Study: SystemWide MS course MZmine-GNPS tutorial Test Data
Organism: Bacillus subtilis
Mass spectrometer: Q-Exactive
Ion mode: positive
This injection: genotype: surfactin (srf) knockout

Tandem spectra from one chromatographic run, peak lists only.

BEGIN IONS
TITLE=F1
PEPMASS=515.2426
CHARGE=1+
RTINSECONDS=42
302.1342 100
155.0816 28
186.1235 15
127.0867 10
205.0816 8
230.1136 5
169.0971 4
214.1189 4
148.0607 3
294.1441 3
141.1020 3
END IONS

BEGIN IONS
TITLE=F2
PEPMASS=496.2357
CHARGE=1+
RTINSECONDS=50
496.2382 100
452.2121 33
408.1859 30
223.1058 9
351.1645 8
395.1909 8
140.0684 5
390.1725 4
280.1255 3
224.1008 3
252.0956 3
296.1203 2
268.1283 1
129.1021 1
END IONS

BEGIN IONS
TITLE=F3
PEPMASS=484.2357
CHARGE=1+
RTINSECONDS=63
167.0817 100
195.0765 52
226.1553 37
129.1024 32
484.2327 25
324.1189 12
210.1243 12
441.1995 8
195.1124 4
253.1661 4
466.2643 4
223.1079 4
84.0809 4
423.1877 3
367.1600 3
439.1989 3
341.2188 3
356.1616 3
244.1656 3
298.1066 3
238.1188 3
215.1386 2
END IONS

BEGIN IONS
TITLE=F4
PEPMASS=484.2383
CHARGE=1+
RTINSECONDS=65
167.0816 100
195.0765 54
226.1552 40
129.1022 36
484.2319 25
324.1189 16
466.2694 9
253.1655 9
210.1236 8
441.1976 7
195.1123 7
356.1635 6
298.1071 5
341.2192 5
367.1605 4
423.1881 4
296.1248 4
223.1075 4
439.1992 4
84.0811 3
238.1176 3
END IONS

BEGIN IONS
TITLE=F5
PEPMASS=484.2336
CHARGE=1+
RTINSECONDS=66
167.0816 100
226.1552 59
129.1023 50
195.0765 45
484.2285 24
324.1197 16
253.1664 13
223.1077 11
210.1242 11
466.2634 8
195.1128 8
341.2178 7
298.1066 6
441.1974 6
356.1599 6
439.1962 3
215.1389 3
84.0810 3
86.0965 3
296.1216 3
351.2033 3
423.1872 2
END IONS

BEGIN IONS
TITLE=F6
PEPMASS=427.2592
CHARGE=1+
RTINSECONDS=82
217.1187 100
314.1706 98
183.1494 84
211.1444 81
86.0966 36
427.2611 24
98.0601 20
126.0550 16
229.1551 13
195.1128 7
252.1417 6
199.1078 5
181.0609 4
409.2446 4
296.1599 3
END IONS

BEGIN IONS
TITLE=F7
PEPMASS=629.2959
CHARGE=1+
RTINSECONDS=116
261.1266 100
164.0741 37
629.2962 25
129.1023 16
222.1240 10
240.1343 8
84.0809 8
369.1771 6
181.0971 6
209.0923 5
351.1667 5
104.0528 5
195.1131 5
147.0475 4
205.0972 4
286.1386 3
390.1704 3
139.0865 2
201.1059 2
END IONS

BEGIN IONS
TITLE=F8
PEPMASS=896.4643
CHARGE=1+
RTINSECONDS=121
474.2102 100
684.3478 91
363.1782 74
110.0714 65
346.1516 60
191.0816 56
213.1235 50
896.4634 46
266.1245 39
155.0930 38
446.2140 26
656.3516 18
571.2637 17
181.0972 13
209.0920 10
249.0978 9
318.1555 9
302.1601 7
339.2024 7
116.0709 6
112.0871 5
300.1463 5
END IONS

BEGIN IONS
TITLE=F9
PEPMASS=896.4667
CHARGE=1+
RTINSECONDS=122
474.2098 100
684.3458 81
363.1778 70
346.1512 61
110.0713 61
191.0815 60
896.4619 45
266.1245 42
213.1234 39
155.0929 37
446.2159 22
656.3535 22
571.2629 17
181.0974 12
302.1601 11
318.1557 10
209.0917 5
543.2640 5
322.1765 5
248.1138 4
249.0982 4
639.3261 4
END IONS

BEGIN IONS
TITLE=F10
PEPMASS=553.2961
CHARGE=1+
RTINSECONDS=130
230.1136 100
244.1291 17
213.0870 12
133.0608 8
147.0764 5
211.1442 3
183.1492 3
197.1284 3
END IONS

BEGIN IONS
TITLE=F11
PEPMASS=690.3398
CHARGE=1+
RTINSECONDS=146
690.3334 100
575.3170 38
462.2345 29
577.2598 12
365.1800 11
349.1490 8
319.1738 6
348.1531 6
347.1694 5
252.0949 5
235.0700 3
516.2460 3
434.2004 3
302.1483 3
480.2091 3
155.0432 2
250.1515 2
629.3253 2
234.0846 2
86.0965 2
303.1782 1
276.1681 1
END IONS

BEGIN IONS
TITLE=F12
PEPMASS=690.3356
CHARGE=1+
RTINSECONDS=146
690.3418 100
575.3176 46
462.2341 34
577.2588 17
365.1794 13
349.1487 10
319.1748 8
347.1689 7
348.1526 6
252.0954 6
434.2017 5
86.0965 4
235.0689 4
405.2748 3
478.2526 2
129.1020 2
110.0715 2
404.2701 2
477.2504 2
629.3272 1
480.2082 1
463.1797 1
END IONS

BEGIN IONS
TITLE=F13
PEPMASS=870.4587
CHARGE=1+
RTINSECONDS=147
284.1238 100
155.0816 51
657.3465 45
397.2090 38
369.2139 24
229.1552 16
496.2769 15
256.1296 13
186.1237 10
86.0966 9
610.3213 9
197.1286 8
127.0865 8
162.0757 7
212.1032 7
300.1548 7
440.2497 7
243.1335 5
468.2835 5
141.1019 4
187.0717 2
102.0551 2
END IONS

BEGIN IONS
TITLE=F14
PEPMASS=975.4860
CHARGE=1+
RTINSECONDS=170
134.0714 100
247.1557 79
275.1497 28
178.0979 26
206.0926 22
183.1492 22
650.2739 21
509.1983 19
622.2851 11
233.1035 10
211.1456 8
205.1082 8
657.7756 6
539.6993 6
767.7006 6
346.1902 6
860.4122 6
389.9465 5
228.1492 5
115.9276 5
261.0990 5
END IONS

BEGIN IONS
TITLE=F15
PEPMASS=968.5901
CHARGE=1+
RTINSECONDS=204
473.2757 100
298.1745 22
120.0809 20
197.1282 18
217.1334 11
245.1294 10
376.2208 9
397.2440 9
644.4288 6
195.1141 6
191.8468 6
171.1503 6
169.1326 5
171.1126 5
214.1548 5
237.2201 5
END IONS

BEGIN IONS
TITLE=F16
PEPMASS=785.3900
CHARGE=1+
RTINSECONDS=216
120.0809 100
217.1374 82
245.1319 66
392.2028 41
267.1485 34
219.1491 28
172.1156 26
295.1457 12
104.0528 12
394.2128 8
247.1454 7
744.5231 6
261.1595 5
END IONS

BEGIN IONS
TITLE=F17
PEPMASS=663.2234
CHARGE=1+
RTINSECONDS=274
308.9446 100
571.1758 90
364.9716 77
252.9186 61
290.9345 54
270.9289 36
172.9527 32
509.2200 28
346.9596 27
515.1478 23
228.9786 19
154.9419 17
246.9882 12
190.9633 5
331.9611 5
387.9881 5
558.9375 4
453.1931 4
299.2570 4
172.9304 4
368.1261 3
END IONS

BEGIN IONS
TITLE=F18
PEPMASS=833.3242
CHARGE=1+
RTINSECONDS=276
279.0388 100
833.3256 79
261.0280 59
455.1080 42
219.0182 41
237.0287 41
321.0497 27
293.0547 26
158.9967 20
437.0969 15
177.0078 8
302.0531 8
170.9973 7
679.3199 7
201.0075 6
311.0640 4
189.0077 4
275.0436 3
759.2906 3
185.0126 3
98.9752 3
291.0393 3
END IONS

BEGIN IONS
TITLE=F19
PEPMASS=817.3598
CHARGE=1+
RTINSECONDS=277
817.3611 100
501.3040 90
663.3574 28
321.0353 19
195.0029 17
176.9926 15
246.9980 6
339.0464 6
725.3140 5
501.0985 5
149.0214 4
228.9878 4
120.9664 2
365.1063 2
799.3414 2
END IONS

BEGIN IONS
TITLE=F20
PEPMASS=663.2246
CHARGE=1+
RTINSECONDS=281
571.1761 100
364.9717 75
308.9447 71
252.9191 48
290.9337 43
270.9286 31
509.2151 29
172.9523 20
346.9612 17
515.1483 15
91.9255 7
154.9424 7
246.9898 6
228.1702 5
546.9521 5
228.9792 4
214.1835 4
331.9637 4
121.8408 4
78.0199 3
END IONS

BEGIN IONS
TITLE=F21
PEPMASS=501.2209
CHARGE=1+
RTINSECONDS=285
198.9745 100
501.2201 46
409.1726 12
216.9855 5
124.9376 4
END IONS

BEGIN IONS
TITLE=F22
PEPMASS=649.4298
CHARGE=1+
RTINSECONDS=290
253.1295 100
235.1191 71
156.0770 55
110.0714 23
649.4292 10
84.0447 7
268.2630 6
286.2726 5
166.0613 4
207.1239 4
129.0658 3
397.3049 3
115.0866 2
END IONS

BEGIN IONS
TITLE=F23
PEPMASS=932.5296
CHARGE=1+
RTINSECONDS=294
462.2596 100
299.2577 79
195.0031 64
419.2175 61
164.0085 44
120.9663 41
493.2543 28
95.0857 6
81.0699 4
109.1012 3
176.9929 3
243.2316 3
321.2406 3
83.0856 3
85.1015 3
401.2071 3
END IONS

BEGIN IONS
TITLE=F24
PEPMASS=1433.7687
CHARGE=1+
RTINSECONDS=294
195.0031 100
493.2542 77
299.2579 27
176.9934 5
95.0858 3
END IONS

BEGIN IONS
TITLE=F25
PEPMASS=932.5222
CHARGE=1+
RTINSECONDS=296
419.2174 100
462.2596 86
299.2578 33
401.2068 31
493.2542 31
195.0031 22
176.9924 8
120.9663 7
339.2506 4
145.9978 3
164.0086 2
475.2426 2
END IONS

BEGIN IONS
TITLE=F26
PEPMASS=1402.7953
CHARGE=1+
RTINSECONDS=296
462.2595 100
419.2174 88
493.2540 45
299.2576 29
401.2065 26
195.0032 20
176.9926 9
120.9663 6
339.2508 3
145.9978 2
END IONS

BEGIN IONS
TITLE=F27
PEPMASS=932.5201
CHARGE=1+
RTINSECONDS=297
419.2173 100
462.2594 94
493.2542 37
299.2575 33
401.2067 31
195.0031 21
120.9662 8
176.9924 7
339.2510 4
164.0085 2
145.9977 2
END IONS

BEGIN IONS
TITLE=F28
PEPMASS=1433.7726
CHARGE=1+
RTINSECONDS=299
493.2538 100
195.0030 31
299.2574 19
176.9921 10
475.2444 5
401.2075 4
END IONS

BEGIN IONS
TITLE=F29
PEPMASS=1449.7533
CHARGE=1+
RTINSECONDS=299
571.1743 100
795.3892 65
308.9453 56
299.2573 31
290.9340 25
364.9718 25
515.1502 24
453.1906 22
435.1806 22
509.2209 21
252.9190 9
887.4224 8
228.9791 7
979.4827 6
172.9529 6
589.7474 6
190.9619 5
283.8385 5
369.0850 5
140.1038 4
END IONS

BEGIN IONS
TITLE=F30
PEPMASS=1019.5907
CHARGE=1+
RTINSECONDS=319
98.9843 100
127.0391 85
173.0213 55
183.0057 45
109.0286 41
299.0525 35
155.0107 30
145.0499 20
225.0157 19
281.0418 18
263.0313 17
443.0977 17
317.0628 13
207.0061 11
81.0336 4
407.0741 4
137.0002 3
183.0652 3
99.0441 3
447.3496 2
END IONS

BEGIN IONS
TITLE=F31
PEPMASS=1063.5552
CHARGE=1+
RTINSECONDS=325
198.9743 100
1063.5573 61
887.5745 41
645.3432 35
890.1009 3
671.7367 3
130.9047 3
444.1266 3
111.0460 2
END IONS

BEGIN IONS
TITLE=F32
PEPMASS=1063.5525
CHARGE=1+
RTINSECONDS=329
198.9745 100
1063.5541 57
887.5720 36
645.3444 25
405.1377 3
821.3296 3
1018.3630 3
668.5115 2
500.1111 2
85.0289 2
104.0455 2
END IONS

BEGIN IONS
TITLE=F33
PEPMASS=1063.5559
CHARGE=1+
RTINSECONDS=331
198.9745 100
1063.5570 70
887.5730 54
645.3459 27
405.1381 5
821.3239 4
142.9475 3
498.5822 3
473.1411 3
324.0553 3
716.8933 3
757.7463 3
317.2338 2
127.0390 2
END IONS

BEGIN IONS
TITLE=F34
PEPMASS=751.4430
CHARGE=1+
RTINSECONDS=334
751.4407 100
195.0031 66
219.1748 10
557.4588 6
579.4361 5
91.0542 4
176.9927 3
95.0856 2
131.0859 2
109.1013 2
117.0700 1
END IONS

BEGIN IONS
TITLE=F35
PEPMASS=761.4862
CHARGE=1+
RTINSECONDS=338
195.0031 100
184.0735 42
589.4810 41
761.4955 25
341.2694 15
185.0772 7
95.0855 4
86.0966 4
176.9925 4
81.0700 4
83.0856 4
109.1016 2
END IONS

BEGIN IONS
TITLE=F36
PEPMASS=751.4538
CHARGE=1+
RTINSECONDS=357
751.4542 100
198.9746 38
195.0031 11
172.1380 7
249.1965 7
280.3061 6
200.8707 6
END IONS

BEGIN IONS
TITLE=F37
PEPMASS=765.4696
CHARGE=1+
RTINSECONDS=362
765.4710 100
735.4558 15
521.3959 13
653.5473 3
557.0286 3
282.2336 2
94.9165 2
103.8682 2
END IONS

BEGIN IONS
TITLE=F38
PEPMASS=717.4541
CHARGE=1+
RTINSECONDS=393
195.0030 100
497.2804 39
717.4455 25
523.4736 8
441.2169 4
81.0700 4
176.9923 4
95.0858 3
151.1123 3
193.1584 3
543.4510 3
461.2058 2
345.0616 2
END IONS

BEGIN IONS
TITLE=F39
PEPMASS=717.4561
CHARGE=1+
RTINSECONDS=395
195.0030 100
717.4595 16
497.2813 15
523.4729 13
419.2161 4
545.4542 3
626.0225 2
299.2599 2
95.0856 2
210.0482 2
END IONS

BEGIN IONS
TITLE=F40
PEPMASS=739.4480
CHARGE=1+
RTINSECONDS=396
198.9744 100
739.4532 49
423.1885 16
475.2448 5
216.9855 4
287.1953 3
299.2581 2
497.2236 2
176.9922 2
END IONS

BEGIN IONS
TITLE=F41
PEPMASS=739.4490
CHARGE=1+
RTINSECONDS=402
198.9744 100
739.4523 68
423.1897 14
216.9850 3
176.9929 3
287.1954 3
437.2046 3
299.2556 2
END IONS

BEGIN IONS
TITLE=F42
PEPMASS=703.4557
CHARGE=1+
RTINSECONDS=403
195.0031 100
703.4609 30
509.4573 11
81.0699 3
91.9258 3
95.0857 3
158.9645 3
97.1011 2
361.2332 2
657.2960 2
176.9925 2
END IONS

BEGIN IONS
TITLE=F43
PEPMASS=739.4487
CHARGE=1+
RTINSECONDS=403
198.9744 100
739.4514 95
423.1889 11
216.9843 6
176.9930 5
287.1950 3
497.2291 2
475.2461 2
124.9379 2
END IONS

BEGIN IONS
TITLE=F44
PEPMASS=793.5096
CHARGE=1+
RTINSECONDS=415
725.5233 100
483.2928 24
198.9745 11
299.2581 3
127.0392 2
85.0284 2
END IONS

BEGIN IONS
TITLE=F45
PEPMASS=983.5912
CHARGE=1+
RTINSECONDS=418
915.6034 100
645.3460 26
673.3778 14
393.3814 4
139.9156 3
112.1014 3
115.0260 3
97.0284 3
75.0502 3
END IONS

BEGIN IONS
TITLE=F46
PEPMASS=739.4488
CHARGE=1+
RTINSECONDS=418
198.9745 100
739.4505 73
423.1884 10
216.9862 8
287.1967 6
475.2422 5
497.2275 5
176.9924 5
124.9377 4
END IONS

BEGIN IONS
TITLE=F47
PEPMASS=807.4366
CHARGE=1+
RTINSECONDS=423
198.9744 100
739.4490 73
423.1878 10
216.9860 7
176.9929 4
287.1942 3
739.3140 3
497.2271 3
END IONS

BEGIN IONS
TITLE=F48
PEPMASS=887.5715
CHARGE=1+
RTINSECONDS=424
887.5710 100
645.3446 30
751.4506 22
198.9743 13
405.1369 5
426.2529 4
593.2713 3
353.7039 3
79.8943 2
END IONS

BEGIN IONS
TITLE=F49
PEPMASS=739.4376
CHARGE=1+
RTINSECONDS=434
198.9744 100
739.4479 54
423.1880 9
216.9849 7
483.2939 6
287.1948 6
176.9926 5
497.2255 4
475.2431 4
299.2568 3
497.3082 3
85.0287 2
END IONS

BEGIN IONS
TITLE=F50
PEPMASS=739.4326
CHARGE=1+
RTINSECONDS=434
198.9744 100
423.1890 7
483.2931 6
176.9927 5
216.9852 5
475.2437 4
497.2241 3
287.1949 3
124.9376 3
299.2581 2
497.3056 2
END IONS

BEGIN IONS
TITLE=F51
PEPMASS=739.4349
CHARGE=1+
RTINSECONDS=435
198.9744 100
423.1888 6
176.9919 6
287.1956 5
497.2229 5
216.9852 5
483.2945 3
299.2581 3
END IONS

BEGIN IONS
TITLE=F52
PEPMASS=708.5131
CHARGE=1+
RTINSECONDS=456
495.2657 100
551.3280 50
439.2036 47
607.3910 43
663.4534 33
383.1405 18
327.0780 9
620.3121 2
END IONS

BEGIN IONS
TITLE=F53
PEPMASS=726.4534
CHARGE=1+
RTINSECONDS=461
685.4362 100
198.9743 30
199.9778 3
END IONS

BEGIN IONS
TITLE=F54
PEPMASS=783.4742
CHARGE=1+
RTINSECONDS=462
198.9743 100
783.4759 72
331.2217 21
216.9852 5
423.1889 5
497.2244 5
725.4344 3
146.9819 3
176.9922 3
END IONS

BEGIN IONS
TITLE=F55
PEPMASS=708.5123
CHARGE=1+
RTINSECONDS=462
495.2658 100
607.3912 78
551.3284 60
663.4540 55
439.2034 52
383.1407 26
423.1874 9
327.0768 7
341.2691 6
167.9799 5
401.2106 3
466.2314 3
124.9375 2
END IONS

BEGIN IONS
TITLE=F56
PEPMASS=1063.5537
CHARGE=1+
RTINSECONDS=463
198.9744 100
1063.5583 76
887.5708 44
645.3442 28
109.0284 4
405.1358 4
187.8220 3
113.1268 3
100.8503 3
END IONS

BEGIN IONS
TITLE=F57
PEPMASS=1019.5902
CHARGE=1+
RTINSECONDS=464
98.9842 100
127.0389 77
173.0210 68
183.0051 45
299.0526 40
109.0285 39
155.0103 29
145.0495 28
281.0408 22
443.0939 22
225.0169 21
263.0311 19
317.0633 12
81.0339 6
281.3120 4
605.7269 4
119.0383 3
197.9531 3
727.9635 3
192.8900 3
464.0287 3
162.9898 3
END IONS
